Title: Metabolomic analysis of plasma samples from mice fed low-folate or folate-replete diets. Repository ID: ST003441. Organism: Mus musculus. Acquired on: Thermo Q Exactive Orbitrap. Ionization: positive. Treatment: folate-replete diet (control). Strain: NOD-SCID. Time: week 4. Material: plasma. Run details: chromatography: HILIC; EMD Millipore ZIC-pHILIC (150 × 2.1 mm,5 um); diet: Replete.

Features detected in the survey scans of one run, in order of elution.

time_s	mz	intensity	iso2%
299	91.054	2.9e5	-
299	84.508	1.6e5	-
299	90.066	1.5e5	-
299	394.189	1.3e5	-
299	271.166	1.3e5	-
299	278.196	9.3e4	-
299	167.101	9.1e4	-
299	90.177	8.7e4	-
299	87.044	8.6e4	-
300	212.085	5.2e5	-
300	190.086	5.1e5	-
300	93.070	3.9e5	-
300	120.115	3.8e5	-
300	167.084	3.4e5	-
300	144.081	3.0e5	-
300	85.076	2.7e5	-
300	775.392	1.4e5	-
300	246.134	1.4e5	-
300	422.184	1.3e5	-
300	838.624	9.0e4	-
300	261.121	8.6e4	-
301	207.113	4.1e5	-
301	121.078	3.6e5	-
301	217.140	3.1e5	-
301	128.108	2.7e5	-
301	933.457	2.5e5	-
301	175.116	2.1e5	-
301	128.082	1.3e5	-
301	92.676	1.1e5	-
301	98.077	1.1e5	-
301	689.558	1.0e5	-
301	92.601	9.7e4	-
301	214.085	9.6e4	-
301	131.962	8.6e4	-
302	158.090	7.4e5	-
302	140.079	6.6e5	-
302	886.116	5.9e5	-
302	548.297	3.4e5	-
302	193.134	3.3e5	-
302	107.049	3.3e5	-
302	152.108	2.8e5	-
302	119.073	2.8e5	-
302	86.951	2.7e5	-
302	199.116	2.6e5	-
302	77.038	2.6e5	-
302	178.118	2.3e5	-
302	89.618	2.1e5	-
302	836.744	2.0e5	-
302	174.107	1.9e5	-
302	558.323	1.8e5	-
302	92.083	1.8e5	-
302	87.511	1.5e5	-
302	125.107	1.4e5	-
302	127.098	1.4e5	-
302	336.181	1.3e5	-
302	110.078	1.3e5	-
302	702.561	1.3e5	-
302	87.063	1.1e5	-
302	188.068	1.1e5	-
302	89.729	1.1e5	-
302	84.620	1.1e5	-
302	87.175	1.0e5	-
302	254.091	9.9e4	-
302	206.140	9.5e4	-
302	92.732	8.3e4	-
302	243.149	7.6e4	-
302	157.086	7.4e4	-
303	213.094	3.6e5	-
303	90.055	2.1e5	-
303	84.508	1.9e5	-
303	396.168	1.7e5	-
303	796.582	1.4e5	-
303	621.815	1.4e5	-
303	79.054	1.3e5	-
303	148.076	1.3e5	-
303	200.128	1.3e5	-
303	98.122	7.7e4	-
303	92.120	7.3e4	-
305	168.069	9.3e5	-
305	120.084	6.5e5	-
305	120.076	5.6e5	-
305	166.092	5.3e5	-
305	212.104	3.4e5	-
305	176.106	3.2e5	-
305	129.066	2.4e5	-
305	212.109	2.1e5	-
305	114.073	2.0e5	-
305	244.064	1.9e5	-
305	269.034	1.5e5	-
305	392.079	1.2e5	-
305	181.097	1.0e5	-
306	129.100	3.3e5	-
306	167.084	3.3e5	-
306	146.081	1.6e5	-
306	192.102	1.4e5	-
306	120.090	1.1e5	-
306	170.118	1.0e5	-
306	97.076	9.9e4	-
306	165.102	9.3e4	-
306	212.075	9.1e4	-
306	244.133	8.8e4	-
306	165.076	8.6e4	-
307	829.418	6.9e5	-
307	91.971	3.2e5	-
307	129.100	2.5e5	-
307	89.618	1.9e5	-
307	168.150	1.6e5	-
307	92.082	1.5e5	-
307	804.404	1.4e5	-
307	380.173	1.3e5	-
307	568.339	1.1e5	-
307	203.184	1.1e5	-
307	768.587	1.1e5	-
307	185.077	9.1e4	-
308	169.084	3.3e5	-
308	621.313	3.2e5	-
308	166.032	2.4e5	-
308	220.077	2.1e5	-
308	120.117	2.1e5	-
308	212.179	1.9e5	-
308	115.050	1.6e5	-
309	328.139	3.1e5	-
309	269.074	1.9e5	-
309	176.107	1.8e5	-
309	92.639	1.7e5	-
309	831.079	1.4e5	-
309	247.092	1.2e5	-
309	228.123	1.0e5	-
309	297.160	9.8e4	-
309	169.097	8.8e4	-
311	840.732	2.6e5	-
311	286.140	1.8e5	-
311	193.095	1.5e5	-
311	90.066	1.4e5	-
311	302.171	1.4e5	-
311	331.002	1.1e5	-
311	160.097	9.9e4	-
311	157.097	8.4e4	-
311	822.741	8.3e4	-
311	92.713	8.1e4	-
311	200.092	8.0e4	-
311	804.070	7.3e4	-
312	212.086	5.4e5	-
312	621.062	3.5e5	-
312	934.460	1.4e5	-
312	92.602	1.1e5	-
312	794.603	9.8e4	-
312	188.038	9.8e4	-
312	142.068	9.4e4	-
313	189.073	2.8e5	-
313	180.102	1.0e5	-
313	229.199	9.6e4	-
313	187.108	8.5e4	-
314	212.087	5.4e5	-
314	144.066	2.9e5	-
314	212.013	2.4e5	-
314	841.066	2.0e5	-
314	301.139	1.2e5	-
314	195.088	1.1e5	-
314	87.175	1.0e5	-
314	820.583	9.0e4	-
314	183.102	7.9e4	-
314	867.436	7.6e4	-
315	123.964	2.5e5	-
315	231.124	2.3e5	-
315	254.140	1.2e5	-
315	92.676	1.1e5	-
315	151.087	1.1e5	-
315	211.169	9.7e4	-
316	141.066	1.0e6	-
316	621.564	3.3e5	-
316	215.094	2.9e5	-
316	74.096	1.9e5	-
316	92.083	1.5e5	-
316	156.065	1.1e5	-
316	841.400	1.1e5	-
316	796.523	8.9e4	-
316	311.132	8.7e4	-
318	313.091	3.0e5	-
318	209.118	1.3e5	-
318	173.137	9.9e4	-
318	208.108	9.4e4	-
318	413.124	8.4e4	-
318	836.544	7.4e4	-
318	168.113	7.4e4	-
319	842.735	4.1e5	-
319	312.128	3.5e5	-
319	227.139	1.1e5	-
319	212.112	9.9e4	-
319	251.054	8.3e4	-
319	277.199	7.7e4	-
320	314.088	5.4e5	-
320	92.046	3.1e5	-
320	861.427	2.3e5	-
320	215.070	1.6e5	-
320	192.091	1.3e5	-
320	127.056	1.2e5	-
320	92.602	1.1e5	-
320	830.086	9.7e4	-
320	166.123	9.1e4	-
320	251.000	8.6e4	-
320	87.062	8.6e4	-
321	193.088	5.4e5	-
321	210.114	5.3e5	-
321	85.076	4.4e5	-
321	98.071	3.8e5	-
321	829.752	2.6e5	-
321	157.067	2.4e5	-
321	250.080	2.0e5	-
321	310.147	1.4e5	-
321	848.056	1.3e5	-
321	101.071	1.2e5	-
321	122.071	1.0e5	-
321	139.098	9.5e4	-
321	843.736	9.4e4	-
321	128.082	8.3e4	-
321	414.121	7.8e4	-
321	249.185	7.5e4	-
321	905.592	7.4e4	-
321	142.098	7.4e4	-
322	118.086	9.7e5	-
322	228.098	5.9e5	-
322	132.066	3.3e5	-
322	842.401	3.1e5	-
322	439.185	2.9e5	-
322	840.398	1.8e5	-
322	140.082	1.2e5	-
322	867.102	1.2e5	-
322	92.676	1.1e5	-
322	804.403	9.9e4	-
322	101.040	8.6e4	-
322	167.034	7.9e4	-
324	455.188	6.9e5	-
324	861.092	2.0e5	-
324	829.553	1.1e5	-
324	126.091	9.6e4	-
324	175.123	8.4e4	-
324	848.393	8.3e4	-
324	837.077	7.6e4	-
324	113.048	7.4e4	-
325	237.123	1.3e5	-
325	128.954	1.2e5	-
325	87.511	9.9e4	-
325	250.988	7.9e4	-
326	178.086	1.2e5	-
326	330.059	1.1e5	-
326	228.232	8.4e4	-
326	145.979	7.9e4	-
327	148.097	3.9e5	-
327	573.314	2.2e5	-
327	244.111	7.8e4	-
327	396.916	7.6e4	-
327	96.064	7.6e4	-
330	186.185	1.1e5	-
330	261.121	8.8e4	-
332	102.066	9.0e5	-
332	405.199	1.7e5	-
333	324.845	9.4e5	-
333	322.847	7.4e5	-
333	130.159	4.8e5	-
333	182.027	2.9e5	-
333	413.778	2.3e5	-
333	263.168	1.9e5	-
333	415.776	1.4e5	-
334	303.968	1.1e5	-
336	85.076	2.9e5	-
336	411.780	1.1e5	-
336	217.033	9.4e4	-
336	416.027	8.8e4	-
337	121.072	6.8e5	-
337	305.966	8.5e4	-
337	184.068	8.4e4	-
338	215.035	2.1e5	-
338	371.217	1.2e5	-
338	258.108	1.1e5	-
338	165.062	7.2e4	-
339	231.074	3.1e5	-
339	152.948	1.4e5	-
339	87.093	1.0e5	-
340	235.050	3.9e5	-
340	86.117	1.5e5	-
340	315.043	9.5e4	-
341	117.091	5.5e5	-
341	514.312	5.4e5	-
341	86.098	3.0e5	-
341	126.066	2.7e5	-
341	316.136	2.3e5	-
341	86.100	1.9e5	-
341	223.033	1.8e5	-
341	237.048	1.6e5	-
341	94.065	1.4e5	-
341	146.118	1.2e5	-
341	521.329	1.1e5	-
341	140.125	8.3e4	-
341	550.411	7.9e4	-
341	163.087	7.3e4	-
342	192.066	9.8e5	-
342	294.154	6.2e5	-
342	132.106	4.1e5	-
342	133.099	3.9e5	-
342	136.076	3.6e5	-
342	85.076	3.3e5	-
342	132.062	3.3e5	-
342	221.035	3.2e5	-
342	146.060	3.0e5	-
342	85.028	2.6e5	-
342	139.113	1.5e5	-
342	132.110	1.4e5	-
342	237.196	1.3e5	-
342	132.119	9.9e4	-
342	174.055	9.7e4	-
342	434.038	9.4e4	-
344	336.193	8.7e4	-
344	193.159	8.1e4	-
345	138.116	7.4e5	-
345	394.189	1.2e5	-
345	87.510	1.1e5	-
345	173.137	8.0e4	-
346	173.129	4.5e5	-
346	873.115	2.6e5	-
346	814.685	1.6e5	-
346	189.149	1.3e5	-
346	180.146	1.1e5	-
346	120.044	1.0e5	-
346	856.580	9.2e4	-
346	165.135	8.6e4	-
346	92.601	8.2e4	-
346	92.732	8.0e4	-
347	85.028	9.1e5	-
347	370.233	2.9e5	-
347	84.396	2.4e5	-
347	116.107	2.0e5	-
347	860.753	1.8e5	-
347	89.618	1.8e5	-
347	84.508	1.5e5	-
347	301.172	1.3e5	-
347	773.586	1.3e5	-
347	90.066	1.3e5	-
347	102.091	1.2e5	-
347	804.403	9.4e4	-
347	89.729	8.8e4	-
347	96.863	8.7e4	-
347	84.620	8.3e4	-
347	212.164	7.2e4	-
348	212.106	2.7e5	-
348	132.143	2.6e5	-
348	132.064	1.8e5	-
348	384.220	1.4e5	-
348	92.639	1.1e5	-
348	396.168	9.6e4	-
348	132.092	9.3e4	-
348	90.177	7.7e4	-
348	416.260	7.6e4	-
348	125.083	7.5e4	-
349	872.782	7.3e5	-
349	129.105	5.9e5	-
349	147.984	2.1e5	-
349	828.549	1.8e5	-
349	326.109	9.1e4	-
349	87.063	8.9e4	-
349	198.113	8.3e4	-
351	835.074	9.9e5	-
351	874.452	3.2e5	-
351	100.112	2.4e5	-
351	76.073	1.9e5	-
351	370.354	1.7e5	-
351	616.175	1.2e5	-
351	96.864	9.2e4	-
351	92.602	8.8e4	-
352	383.217	6.1e5	-
352	187.058	1.5e5	-
352	229.118	1.5e5	-
352	194.886	1.5e5	-
352	228.098	1.3e5	-
352	190.107	1.3e5	-
352	92.676	8.7e4	-
353	204.199	8.3e5	-
353	164.071	2.5e5	-
353	840.398	2.2e5	-
353	204.147	2.2e5	-
353	195.088	1.1e5	-
353	167.101	8.9e4	-
353	156.102	8.3e4	-
354	204.092	2.6e5	-
354	269.954	1.8e5	-
354	179.024	1.2e5	-
354	172.153	1.1e5	-
354	126.091	9.8e4	-
354	174.112	9.7e4	-
354	96.064	7.8e4	-
354	251.000	7.7e4	-
355	172.170	8.1e5	-
355	313.176	2.9e5	-
355	91.971	2.6e5	-
355	204.156	2.4e5	-
355	621.564	2.3e5	-
355	236.916	1.9e5	-
355	267.957	1.6e5	-
355	76.058	1.5e5	-
355	271.140	1.0e5	-
